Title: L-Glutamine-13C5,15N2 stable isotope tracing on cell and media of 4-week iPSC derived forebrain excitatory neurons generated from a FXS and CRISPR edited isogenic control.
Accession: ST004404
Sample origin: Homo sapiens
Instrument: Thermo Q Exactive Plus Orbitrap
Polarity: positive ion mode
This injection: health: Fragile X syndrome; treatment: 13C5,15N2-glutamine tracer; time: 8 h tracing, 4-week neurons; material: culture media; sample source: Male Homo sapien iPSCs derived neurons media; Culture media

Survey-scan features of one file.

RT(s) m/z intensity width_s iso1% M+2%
792 160.181 3.6e4 32 - -
794 82.014 7.1e4 268 - -
794 382.866 3.0e4 10 - -
795 238.180 4.2e4 12 - -
795 145.934 3.9e4 29 - -
795 162.113 3.8e4 12 - -
795 322.965 3.7e4 16 - -
795 340.268 3.6e4 17 - -
795 182.081 3.4e4 7 - -
798 133.105 4.6e4 32 - -
798 192.138 3.7e4 48 - -
798 230.175 3.2e4 13 - -
800 202.886 4.4e4 79 - -
800 84.064 3.7e4 36 - -
800 121.102 3.6e4 39 - -
800 187.144 3.5e4 13 - -
801 223.955 1.8e5 151 - -
801 281.939 4.2e4 79 - -
801 261.952 3.7e4 22 - -
801 194.154 3.4e4 44 - -
801 212.212 3.3e4 29 - -
801 141.077 3.2e4 22 - -
802 180.904 1.1e5 131 - -
802 280.984 7.0e4 187 - -
802 200.165 3.9e4 10 - -
802 254.175 3.9e4 13 - -
802 125.096 2.7e4 10 - -
804 244.033 4.9e4 65 - -
807 142.098 4.3e4 42 - -
807 199.169 3.6e4 15 - -
807 326.280 3.3e4 22 - -
807 115.070 3.1e4 33 - -
808 87.092 7.8e5 31 - -
808 204.923 5.7e4 157 - -
808 278.881 4.0e4 35 - -
808 139.076 3.9e4 48 - -
808 75.064 3.9e4 25 - -
808 183.102 3.8e4 42 - -
808 75.094 3.7e4 26 - -
808 365.207 3.4e4 13 - -
808 197.154 3.1e4 10 - -
808 296.926 2.8e4 7 - -
810 242.907 1.0e5 125 - -
810 226.180 3.7e4 28 - -
810 162.097 3.7e4 22 - -
810 177.127 3.2e4 9 - -
810 204.008 3.1e4 16 - -
810 150.055 2.9e4 15 - -
810 286.310 2.9e4 15 - -
810 127.123 2.8e4 12 - -
811 167.154 2.8e4 16 - -
813 240.143 3.3e4 29 - -
813 340.268 2.6e4 10 - -
814 74.099 6.1e4 22 - -
814 135.067 4.1e4 65 - -
814 212.165 3.6e4 35 - -
814 110.097 3.5e4 25 - -
814 171.138 2.8e4 12 - -
814 71.069 2.7e4 16 - -
816 286.958 4.3e4 64 - -
816 274.994 3.2e4 10 - -
816 227.201 3.1e4 9 - -
816 147.065 2.9e4 13 - -
817 209.165 3.8e4 23 - -
817 121.076 3.0e4 28 - -
817 132.089 2.8e4 23 - -
818 165.068 1.2e5 296 - -
818 119.061 3.3e4 9 - -
818 161.999 3.1e4 7 - -
818 234.149 3.1e4 15 - -
818 292.142 2.5e4 13 - -
820 139.018 6.2e5 35 - -
820 225.952 3.6e4 6 - -
820 88.079 3.6e4 22 - -
820 76.040 3.2e4 44 - -
821 94.046 7.6e4 16 - -
821 211.097 3.9e4 33 - -
821 175.090 3.1e4 17 - -
823 97.992 1.9e5 331 - -
823 89.055 3.9e4 52 - -
823 188.092 3.2e4 15 - -
824 167.118 3.9e4 47 - -
824 236.899 3.9e4 42 - -
824 227.164 3.1e4 13 - -
824 373.321 2.9e4 9 - -
826 175.098 5.3e4 70 - -
826 141.091 3.8e4 49 - -
826 124.004 3.1e4 22 - -
826 219.989 3.0e4 19 - -
826 191.093 2.7e4 13 - -
827 309.227 4.3e4 10 - -
827 105.070 4.2e4 28 - -
827 322.966 3.4e4 22 - -
827 200.165 3.3e4 15 - -
827 325.903 3.0e4 29 - -
829 301.932 4.2e4 44 - -
829 192.175 3.5e4 7 - -
829 127.123 3.2e4 20 - -
830 201.973 1.6e5 160 - -
830 162.929 4.3e4 83 - -
